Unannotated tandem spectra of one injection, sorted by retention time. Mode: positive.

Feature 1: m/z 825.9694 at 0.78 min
mz_values <- c(203.0772, 205.0941, 232.9206, 245.8905, 249.9022, 261.9092, 265.8919, 267.0829, 268.0616, 274.9342, 319.9406, 333.9213, 338.0768, 353.9154, 358.9002, 429.9178, 452.9046, 467.9155, 469.9340, 471.9117, 569.9200, 581.9121, 582.9396, 583.9199, 584.9583, 592.2414, 622.0202, 655.9800, 693.9474, 694.9440, 695.9371, 711.9541, 821.9897, 824.3522, 825.9694)
intensity_values <- c(64, 49, 20, 72, 56, 49, 55, 33, 63, 49, 40, 44, 42, 44, 33, 56, 31, 85, 98, 50, 33, 53, 44, 74, 44, 47, 33, 34, 139, 34, 79, 50, 16, 39, 999)

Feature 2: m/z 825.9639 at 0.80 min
mz_values <- c(243.8638, 243.9002, 244.8882, 245.8912, 263.8960, 266.8809, 267.0745, 274.9373, 280.8907, 337.8967, 353.9262, 357.9000, 359.8947, 377.9337, 420.9532, 442.9487, 467.9227, 471.9300, 531.1439, 581.9233, 583.9199, 584.9582, 596.0291, 624.8038, 627.2281, 645.9191, 690.0020, 693.9408, 695.9260, 713.9119, 822.0287, 824.3525, 825.9680)
intensity_values <- c(41, 54, 53, 41, 72, 145, 77, 30, 34, 51, 26, 71, 60, 36, 51, 53, 45, 95, 59, 50, 89, 61, 62, 47, 38, 45, 24, 57, 62, 50, 26, 26, 999)

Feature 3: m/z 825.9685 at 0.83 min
mz_values <- c(205.0600, 227.0743, 227.9027, 247.8697, 247.9271, 248.8908, 248.9152, 254.9140, 265.8964, 266.8808, 268.8852, 284.9091, 286.8859, 312.9616, 337.8993, 338.8960, 343.9914, 368.9305, 374.9217, 413.9722, 419.9395, 445.9606, 449.8595, 469.9510, 470.9035, 471.9155, 562.9380, 612.9363, 622.0220, 667.9880, 693.9387, 694.0034, 695.8737, 789.9684, 823.0270, 825.9719)
intensity_values <- c(52, 67, 76, 79, 81, 47, 74, 55, 50, 88, 52, 56, 64, 55, 114, 87, 66, 49, 56, 52, 56, 62, 83, 62, 71, 56, 75, 55, 79, 58, 184, 63, 63, 68, 70, 999)

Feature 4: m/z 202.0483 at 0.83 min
mz_values <- c(125.0972, 132.1044, 157.1246, 178.9773, 182.9599, 202.0508)
intensity_values <- c(179, 227, 127, 227, 245, 999)

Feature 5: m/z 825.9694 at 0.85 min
mz_values <- c(175.9913, 205.0966, 226.8926, 229.1305, 243.9095, 245.8952, 246.9228, 247.8942, 247.9336, 248.9106, 263.8883, 263.9083, 268.8857, 315.8936, 317.8982, 378.8927, 384.7025, 410.9081, 413.9463, 450.9698, 457.4500, 488.9210, 539.9053, 581.9329, 584.8621, 622.0039, 623.0585, 635.9749, 693.9406, 694.9717, 695.9485, 711.9460, 792.0139, 822.0266, 822.9996, 825.9601)
intensity_values <- c(80, 83, 85, 29, 78, 56, 50, 132, 53, 47, 55, 33, 39, 49, 75, 51, 84, 46, 28, 30, 56, 28, 28, 92, 47, 44, 46, 51, 145, 30, 55, 45, 38, 38, 34, 999)

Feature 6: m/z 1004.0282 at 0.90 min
mz_values <- c(85.0742, 159.0935, 347.8894, 358.7525, 397.9001, 431.2469, 466.0402, 467.2193, 495.0676, 566.9424, 578.6107, 640.9183, 677.9864, 785.0189, 789.9113, 791.0071, 841.1840, 866.8886, 921.9902, 943.9887, 944.9904, 945.0524, 946.0139)
intensity_values <- c(98, 90, 57, 40, 80, 75, 52, 47, 98, 92, 65, 77, 52, 55, 55, 40, 73, 45, 60, 999, 213, 205, 80)

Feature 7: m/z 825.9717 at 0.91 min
mz_values <- c(205.0862, 227.8771, 238.9593, 245.8944, 245.9409, 250.9157, 254.9413, 263.9038, 265.8975, 289.9418, 298.9357, 315.8932, 336.0756, 337.9015, 446.9452, 447.9221, 467.8494, 468.9073, 471.9597, 492.9233, 503.9439, 552.9985, 576.7139, 581.9459, 581.9651, 582.9476, 583.9205, 621.9755, 648.8023, 654.7038, 693.8783, 693.9570, 694.9650, 806.9639, 822.0075, 825.9713)
intensity_values <- c(58, 57, 52, 83, 35, 53, 60, 98, 75, 38, 39, 47, 38, 81, 37, 69, 44, 40, 52, 39, 33, 39, 34, 53, 55, 48, 72, 32, 32, 65, 45, 120, 34, 41, 35, 999)

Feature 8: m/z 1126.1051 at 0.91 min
mz_values <- c(188.0672, 189.0737, 203.0537, 203.1301, 205.0951, 206.1031, 319.9286, 320.9811, 510.8529, 629.0430, 669.5006, 677.9827, 735.0989, 790.9756, 840.8923, 844.6083, 921.9340, 922.0062, 922.9809, 923.0284)
intensity_values <- c(389, 85, 55, 81, 999, 105, 44, 53, 54, 67, 77, 37, 38, 32, 49, 47, 52, 261, 34, 40)

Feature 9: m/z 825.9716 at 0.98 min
mz_values <- c(226.8851, 228.8895, 245.8964, 251.1554, 275.8991, 279.8705, 287.8991, 300.9217, 329.9859, 335.9087, 351.0080, 355.9184, 357.9033, 379.9126, 411.9552, 429.8928, 461.9254, 462.8213, 468.9113, 471.9332, 486.0844, 493.9291, 560.9493, 569.9554, 581.9307, 583.9084, 622.0234, 693.8690, 693.9522, 694.8192, 694.9537, 696.9904, 733.1891, 769.9825, 805.9526, 825.9677)
intensity_values <- c(51, 26, 53, 25, 34, 31, 27, 31, 33, 51, 26, 43, 34, 34, 25, 32, 26, 49, 33, 40, 37, 28, 22, 25, 80, 28, 26, 25, 44, 40, 36, 30, 27, 25, 29, 999)

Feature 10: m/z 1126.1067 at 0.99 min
mz_values <- c(117.0590, 188.0401, 188.0701, 205.0376, 205.0978, 206.0947, 207.1026, 229.9261, 250.1185, 403.9292, 453.9592, 667.0074, 677.9669, 789.9688, 895.7875, 921.8184, 922.0216, 922.9314, 923.0311, 924.0378, 943.9855, 1005.9616, 1076.9886, 1107.9260)
intensity_values <- c(37, 73, 831, 88, 999, 209, 73, 86, 89, 91, 70, 70, 65, 102, 35, 78, 364, 30, 53, 70, 48, 45, 77, 45)

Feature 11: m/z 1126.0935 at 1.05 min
mz_values <- c(159.0934, 188.0693, 189.0538, 189.0792, 205.0959, 206.1050, 207.0722, 207.0975, 267.1238, 362.9619, 453.9529, 632.8719, 789.9883, 922.0013, 922.0520, 923.0344, 1021.9545)
intensity_values <- c(55, 333, 65, 53, 999, 129, 45, 48, 60, 48, 41, 59, 30, 159, 185, 165, 70)

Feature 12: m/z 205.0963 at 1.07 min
mz_values <- c(132.0771, 146.0591, 159.0971, 188.0040, 188.0722, 189.0775, 205.0992)
intensity_values <- c(111, 280, 211, 63, 999, 268, 527)

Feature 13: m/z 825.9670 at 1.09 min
mz_values <- c(245.8902, 258.9567, 261.9566, 266.8839, 277.9073, 299.9314, 335.8980, 339.9104, 355.9026, 356.2616, 358.9049, 365.1331, 393.9674, 400.9208, 404.9526, 405.9078, 447.9341, 449.9065, 451.9149, 456.2042, 469.9329, 530.9352, 559.9036, 561.9220, 581.9237, 581.9719, 582.9223, 583.9233, 622.0358, 654.6925, 693.9362, 695.8962, 695.9457, 727.2468, 736.0046, 825.9675)
intensity_values <- c(82, 50, 46, 66, 42, 45, 50, 22, 55, 26, 53, 48, 44, 42, 62, 27, 37, 113, 20, 30, 43, 30, 26, 49, 79, 61, 97, 34, 61, 53, 61, 68, 74, 55, 34, 999)

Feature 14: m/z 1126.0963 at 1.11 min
mz_values <- c(133.9865, 188.0380, 188.0726, 189.0756, 205.0973, 206.1043, 507.8526, 600.6185, 755.0446, 790.0358, 921.9450, 922.0267, 922.1071, 944.9860, 988.9535, 995.2503)
intensity_values <- c(44, 64, 541, 177, 999, 233, 47, 61, 40, 30, 59, 367, 30, 61, 30, 32)

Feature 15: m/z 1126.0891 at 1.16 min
mz_values <- c(159.0888, 188.0698, 189.0723, 205.0651, 205.0971, 206.0984, 227.0805, 228.9210, 249.0654, 284.1099, 298.0747, 330.9543, 453.9608, 494.6884, 566.9777, 769.9660, 789.9853, 921.8514, 922.0093, 923.0338, 924.0471, 943.9673, 974.0281, 1006.9680, 1071.9590)
intensity_values <- c(115, 514, 51, 119, 999, 278, 43, 57, 43, 50, 42, 38, 39, 61, 30, 55, 31, 49, 385, 128, 62, 64, 39, 37, 45)

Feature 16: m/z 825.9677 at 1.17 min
mz_values <- c(205.1013, 205.8517, 233.8866, 245.9078, 245.9442, 246.9205, 250.8515, 259.9417, 263.9095, 265.8562, 285.9997, 307.9119, 329.9672, 334.9035, 336.8892, 351.9595, 357.9141, 359.8978, 361.8870, 411.9450, 428.0129, 451.9066, 469.9363, 472.8978, 561.8207, 565.9719, 579.9446, 581.9372, 582.9550, 606.2126, 621.9963, 676.0178, 689.1627, 693.9360, 694.9584, 825.9673)
intensity_values <- c(36, 61, 44, 48, 62, 32, 34, 47, 107, 41, 56, 38, 50, 35, 32, 31, 40, 42, 49, 38, 40, 46, 115, 37, 51, 40, 46, 73, 59, 40, 48, 32, 43, 75, 44, 999)

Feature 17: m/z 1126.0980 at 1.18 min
mz_values <- c(188.0699, 189.0786, 205.0962, 206.1043, 922.0090, 923.0176)
intensity_values <- c(250, 38, 999, 108, 166, 64)

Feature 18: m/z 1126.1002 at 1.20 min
mz_values <- c(188.0696, 189.0671, 202.9730, 203.0401, 205.0966, 206.1002, 638.6306, 655.9777, 656.7066, 922.0027, 922.9775, 923.0184)
intensity_values <- c(725, 59, 42, 36, 999, 166, 44, 36, 32, 295, 54, 52)

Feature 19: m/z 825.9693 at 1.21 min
mz_values <- c(205.0953, 232.8994, 238.9487, 243.8873, 245.8840, 254.9169, 263.8996, 265.8374, 266.8899, 284.8830, 316.1671, 317.9440, 321.9451, 322.2106, 335.9093, 336.9105, 337.9039, 356.9090, 357.9023, 364.0633, 403.9314, 430.9047, 471.9050, 539.9922, 563.9354, 581.9297, 583.8831, 622.0134, 623.0227, 623.0533, 623.1517, 624.0403, 657.9629, 693.9364, 695.0320, 825.9681)
intensity_values <- c(75, 60, 60, 65, 60, 43, 94, 94, 72, 46, 48, 50, 91, 82, 43, 47, 140, 57, 52, 67, 47, 41, 41, 53, 55, 174, 44, 98, 44, 41, 37, 43, 66, 150, 65, 999)

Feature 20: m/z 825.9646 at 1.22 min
mz_values <- c(175.1212, 182.9094, 188.0681, 206.0034, 206.0893, 243.8912, 244.8884, 247.8969, 252.9362, 263.8882, 263.9152, 317.9012, 337.8981, 338.8942, 349.0034, 391.1956, 433.9383, 453.9263, 469.9136, 471.8813, 471.9200, 488.9247, 492.9073, 543.9694, 581.9165, 581.9482, 584.9219, 623.7083, 669.8218, 682.8713, 690.0117, 693.9145, 693.9969, 790.0011, 823.0202, 825.9639)
intensity_values <- c(34, 36, 32, 30, 33, 32, 35, 42, 41, 38, 28, 29, 42, 22, 27, 30, 41, 24, 49, 45, 22, 27, 26, 27, 40, 43, 25, 29, 32, 27, 27, 23, 25, 30, 26, 999)

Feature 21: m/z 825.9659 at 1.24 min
mz_values <- c(171.9524, 197.0033, 205.0885, 228.9109, 236.9476, 243.0482, 245.8823, 245.9046, 247.9385, 258.9340, 259.9235, 263.8999, 264.9661, 265.8980, 265.9218, 316.9357, 335.9043, 337.8941, 395.9668, 453.9059, 465.9854, 469.9206, 477.9964, 496.9477, 541.9241, 546.9658, 563.9299, 579.9070, 581.9401, 621.9473, 622.0258, 628.9388, 673.9148, 693.8514, 693.9456, 825.9658)
intensity_values <- c(35, 33, 58, 38, 48, 84, 102, 47, 52, 52, 54, 33, 43, 36, 40, 45, 35, 110, 81, 41, 69, 51, 47, 51, 33, 49, 60, 46, 35, 32, 126, 58, 37, 35, 103, 999)

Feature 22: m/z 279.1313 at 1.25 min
mz_values <- c(116.0707, 136.0759, 175.1323, 183.1387, 194.1061, 213.9304, 221.0985, 233.0111, 263.1070, 263.2346, 268.8227, 277.1816)
intensity_values <- c(721, 999, 333, 684, 388, 370, 490, 490, 222, 370, 463, 287)

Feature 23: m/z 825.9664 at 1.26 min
mz_values <- c(176.9897, 188.0796, 205.0958, 216.9595, 229.9124, 245.8691, 245.8990, 245.9345, 254.9253, 263.9024, 265.9055, 272.9398, 308.9063, 327.9149, 357.9318, 371.9139, 377.9077, 395.9364, 403.1873, 431.9413, 431.9632, 469.9593, 530.9395, 572.1929, 581.9402, 583.9243, 585.9152, 622.0343, 623.0267, 693.9448, 694.9333, 695.9143, 695.9565, 711.9293, 822.9694, 825.9724)
intensity_values <- c(63, 71, 139, 44, 47, 118, 69, 115, 73, 51, 113, 54, 108, 74, 43, 70, 67, 44, 43, 49, 53, 63, 53, 48, 104, 81, 59, 83, 62, 115, 63, 55, 58, 57, 70, 999)

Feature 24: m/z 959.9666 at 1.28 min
mz_values <- c(205.1039, 306.9891, 341.9351, 407.0411, 431.9293, 447.9434, 534.0247, 541.0938, 565.9610, 611.4645, 626.0001, 675.0156, 693.9606, 713.9684, 733.8887, 756.0182, 816.0549, 825.9070, 825.9611, 854.9172, 889.5599, 901.9608, 940.9825, 957.9968, 959.9696)
intensity_values <- c(113, 90, 92, 79, 81, 36, 108, 68, 104, 104, 88, 81, 110, 77, 120, 88, 45, 61, 201, 83, 115, 77, 108, 444, 999)

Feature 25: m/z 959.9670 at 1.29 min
mz_values <- c(175.9918, 234.9745, 249.0633, 389.9240, 485.0721, 502.0960, 552.9033, 600.8562, 657.9745, 677.9564, 713.9387, 724.1364, 759.0062, 816.1290, 902.0200, 903.0421, 944.6732, 957.9686, 959.9642)
intensity_values <- c(172, 172, 182, 158, 191, 158, 158, 143, 53, 220, 143, 186, 158, 158, 201, 96, 72, 593, 999)

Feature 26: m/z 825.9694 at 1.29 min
mz_values <- c(170.9724, 205.0946, 236.9522, 245.8904, 247.8918, 247.9382, 248.9801, 264.8852, 266.8865, 268.8852, 316.1945, 333.9056, 335.8968, 337.8961, 449.8392, 451.7756, 451.9130, 469.9251, 506.9618, 530.8118, 539.9154, 561.9285, 579.9446, 581.9006, 581.9317, 582.9945, 602.2320, 621.9705, 622.0312, 673.9542, 675.9950, 693.9670, 695.9356, 712.9846, 823.0411, 825.9644)
intensity_values <- c(77, 109, 90, 240, 117, 45, 64, 55, 93, 93, 135, 115, 64, 79, 56, 72, 77, 72, 83, 45, 71, 61, 59, 80, 168, 51, 61, 64, 109, 59, 64, 162, 82, 79, 67, 999)

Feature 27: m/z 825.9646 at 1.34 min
mz_values <- c(141.1737, 188.9549, 205.1013, 245.8935, 247.8572, 256.0955, 263.9032, 265.8974, 275.9070, 312.8250, 315.9144, 335.9151, 353.9052, 357.9171, 382.3925, 397.1257, 421.9144, 424.1468, 429.8950, 431.9940, 436.9530, 453.9459, 493.8994, 553.1008, 562.9273, 563.9077, 578.8884, 581.8382, 581.9338, 582.9175, 622.0287, 623.0451, 625.1041, 693.9467, 822.0219, 825.9756)
intensity_values <- c(109, 107, 101, 423, 121, 64, 99, 73, 109, 91, 58, 97, 72, 70, 64, 95, 62, 75, 115, 81, 81, 72, 72, 72, 62, 73, 64, 97, 81, 67, 318, 270, 56, 419, 133, 999)

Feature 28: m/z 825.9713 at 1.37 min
mz_values <- c(183.9110, 186.9050, 205.0858, 212.8634, 244.8305, 245.8393, 246.9174, 252.9325, 263.8932, 264.8920, 299.9144, 301.9475, 308.8935, 315.9408, 320.9282, 321.9312, 339.9414, 351.9662, 359.8959, 360.8840, 363.9713, 417.1827, 432.0138, 433.9321, 469.9196, 540.0164, 561.9322, 581.9246, 583.9376, 622.0291, 623.0149, 625.7878, 631.3782, 693.9553, 695.9816, 825.9608)
intensity_values <- c(95, 64, 58, 62, 71, 64, 92, 65, 123, 117, 76, 123, 71, 62, 80, 115, 91, 70, 59, 64, 77, 61, 61, 73, 115, 59, 82, 101, 67, 380, 133, 58, 80, 97, 76, 999)

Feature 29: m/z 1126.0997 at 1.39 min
mz_values <- c(188.0710, 189.0730, 205.0971, 206.1009, 922.0107, 923.0155)
intensity_values <- c(348, 58, 999, 118, 212, 32)

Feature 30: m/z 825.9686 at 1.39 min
mz_values <- c(188.0713, 205.0934, 229.9162, 245.8956, 245.9386, 247.9329, 286.8668, 337.8986, 347.9508, 355.9138, 357.9077, 393.9706, 400.9108, 415.9833, 421.9208, 448.9148, 449.8503, 449.9095, 469.9243, 470.9005, 477.9799, 540.0195, 558.3704, 565.9742, 581.9046, 622.0251, 693.9419, 694.9348, 695.9560, 711.9620, 749.0918, 789.9633, 791.0212, 822.0134, 823.0193, 825.9709)
intensity_values <- c(119, 160, 101, 110, 67, 76, 78, 114, 84, 99, 86, 89, 76, 73, 88, 73, 69, 106, 86, 73, 67, 78, 73, 75, 116, 248, 205, 91, 134, 175, 119, 84, 76, 155, 116, 999)

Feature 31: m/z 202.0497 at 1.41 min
mz_values <- c(130.0644, 155.0805, 160.9636, 177.9808, 184.9364, 202.0488)
intensity_values <- c(71, 103, 130, 99, 84, 999)

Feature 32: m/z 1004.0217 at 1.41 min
mz_values <- c(227.0750, 276.9626, 283.0294, 382.9412, 577.1332, 677.9808, 694.9789, 757.9664, 768.6667, 850.2982, 880.0806, 943.7505, 943.9018, 943.9945, 944.9871, 945.0753, 946.0034, 946.9933)
intensity_values <- c(81, 46, 63, 64, 63, 63, 46, 77, 109, 70, 57, 83, 61, 999, 158, 94, 66, 61)

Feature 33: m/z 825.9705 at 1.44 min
mz_values <- c(206.1006, 236.9735, 241.9367, 248.9159, 257.9657, 267.8965, 268.8698, 284.8604, 307.9111, 317.9278, 319.9200, 324.9295, 336.8875, 337.9192, 393.9428, 449.9146, 469.8798, 469.9286, 490.8970, 544.2092, 550.7588, 563.9665, 565.1873, 581.9218, 581.9582, 582.9218, 583.9301, 621.9950, 622.0419, 677.9852, 693.9573, 695.9529, 714.9799, 718.0787, 823.0234, 825.9700)
intensity_values <- c(52, 34, 47, 64, 49, 62, 48, 42, 54, 46, 95, 32, 47, 42, 33, 31, 40, 30, 33, 35, 42, 55, 34, 97, 44, 64, 44, 67, 89, 39, 51, 52, 32, 39, 43, 999)

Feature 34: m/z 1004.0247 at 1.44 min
mz_values <- c(225.0750, 298.1442, 352.1674, 490.9188, 527.9084, 730.0446, 813.6321, 862.0298, 883.0818, 884.8364, 901.8315, 943.1644, 943.7506, 943.9006, 943.9945, 945.0040, 946.0275)
intensity_values <- c(71, 74, 81, 63, 56, 49, 35, 41, 37, 35, 52, 35, 44, 107, 999, 183, 117)

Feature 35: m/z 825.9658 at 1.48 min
mz_values <- c(226.9596, 236.8652, 245.8899, 246.9232, 247.8669, 247.8897, 247.9348, 254.9406, 256.9201, 259.9466, 263.9122, 263.9578, 271.9058, 277.8994, 299.9219, 307.8832, 333.9067, 335.9067, 341.9344, 344.9351, 363.9624, 378.8993, 387.9991, 442.0230, 469.9232, 477.9940, 510.8699, 539.9561, 567.3550, 579.9380, 581.9377, 584.9271, 622.0444, 693.9493, 711.9630, 825.9716)
intensity_values <- c(63, 31, 111, 31, 29, 56, 51, 39, 37, 70, 79, 31, 31, 41, 85, 42, 37, 67, 68, 39, 46, 42, 37, 50, 35, 37, 42, 31, 55, 60, 223, 45, 46, 50, 28, 999)

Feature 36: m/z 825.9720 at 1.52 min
mz_values <- c(170.9689, 175.9827, 212.9147, 245.8960, 248.8925, 250.8990, 263.8893, 270.9434, 299.9362, 315.8946, 321.9343, 333.9245, 335.9032, 353.9281, 355.9134, 357.9012, 360.8815, 373.9937, 392.3344, 419.9105, 423.1745, 427.9149, 469.9327, 541.8941, 559.9326, 581.9335, 652.2275, 679.0334, 693.9366, 693.9702, 694.9483, 695.9541, 710.8108, 790.8403, 822.0249, 825.9724)
intensity_values <- c(55, 35, 46, 157, 67, 39, 29, 41, 33, 38, 33, 28, 38, 63, 27, 93, 44, 58, 40, 29, 41, 42, 91, 54, 43, 108, 45, 28, 50, 68, 57, 51, 33, 34, 29, 999)

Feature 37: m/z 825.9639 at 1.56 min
mz_values <- c(225.9448, 247.8963, 247.9371, 263.9110, 264.8818, 266.8520, 276.9120, 277.9123, 302.1465, 305.9557, 313.9160, 337.9046, 344.9290, 352.1697, 358.8997, 360.9097, 362.9065, 378.9064, 382.4330, 392.9033, 433.9331, 469.9220, 470.8999, 489.9322, 508.7431, 537.9318, 550.8876, 563.9568, 581.9203, 583.9247, 680.9899, 693.9113, 734.7102, 821.9893, 822.0436, 825.9662)
intensity_values <- c(37, 49, 84, 54, 80, 41, 47, 88, 27, 31, 31, 118, 47, 43, 39, 51, 33, 46, 38, 34, 58, 72, 42, 46, 42, 40, 56, 51, 41, 75, 37, 51, 32, 50, 28, 999)

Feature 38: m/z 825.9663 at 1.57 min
mz_values <- c(152.0670, 183.9054, 202.0675, 238.9580, 245.8949, 246.8822, 253.9426, 263.9004, 266.8813, 272.9331, 279.9531, 281.2595, 298.1178, 313.9080, 315.8874, 337.9054, 340.9187, 343.9428, 427.9316, 443.0154, 447.8802, 453.9557, 469.9239, 490.2081, 554.0412, 562.9470, 581.9283, 581.9699, 582.9294, 583.9028, 693.9419, 695.9211, 695.9557, 751.6973, 822.9940, 825.9665)
intensity_values <- c(59, 104, 76, 62, 73, 53, 89, 69, 136, 62, 58, 49, 51, 73, 52, 104, 66, 60, 70, 53, 86, 72, 87, 49, 58, 59, 90, 105, 111, 93, 119, 59, 87, 56, 51, 999)

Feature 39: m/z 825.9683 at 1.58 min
mz_values <- c(243.8427, 245.8879, 245.9341, 247.8965, 247.9280, 247.9908, 256.9695, 263.9014, 266.8912, 268.9314, 272.9339, 277.9510, 319.9414, 335.9026, 337.8944, 338.9091, 344.9387, 357.9081, 358.9031, 402.3850, 447.9168, 471.9207, 472.9081, 474.9265, 494.0990, 512.9532, 532.2512, 537.0085, 563.9649, 581.9214, 583.9153, 586.9503, 693.8312, 693.9739, 711.9620, 825.9634)
intensity_values <- c(36, 95, 36, 39, 54, 40, 41, 38, 33, 54, 43, 29, 48, 36, 66, 59, 49, 66, 30, 34, 25, 36, 41, 49, 43, 30, 24, 32, 48, 85, 73, 27, 41, 49, 55, 999)

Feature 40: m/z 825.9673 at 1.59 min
mz_values <- c(175.9896, 227.9963, 228.9219, 243.8961, 245.8798, 247.8738, 247.9372, 251.8721, 265.9019, 284.8947, 297.9204, 299.9291, 317.9452, 336.3843, 337.9011, 339.9362, 357.9187, 431.9513, 449.8413, 469.9170, 470.9211, 525.4568, 539.9042, 542.7480, 551.8237, 581.8521, 581.9132, 583.9458, 673.9340, 693.9427, 695.9432, 713.9639, 825.9735)
intensity_values <- c(57, 82, 51, 46, 55, 51, 45, 49, 53, 48, 63, 38, 44, 70, 45, 53, 29, 53, 37, 49, 27, 62, 36, 36, 76, 31, 75, 28, 106, 45, 49, 32, 999)

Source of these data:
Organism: Staphylococcus aureus
Instrument: maXis
Preparation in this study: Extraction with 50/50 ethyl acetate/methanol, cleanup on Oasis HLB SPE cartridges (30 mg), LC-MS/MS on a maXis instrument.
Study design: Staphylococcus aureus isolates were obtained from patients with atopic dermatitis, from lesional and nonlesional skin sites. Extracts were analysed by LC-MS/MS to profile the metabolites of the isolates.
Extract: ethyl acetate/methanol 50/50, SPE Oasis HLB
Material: bacterial isolate extract
Clinical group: atopic dermatitis
Data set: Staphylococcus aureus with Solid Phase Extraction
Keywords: metabolomics, LC-MS
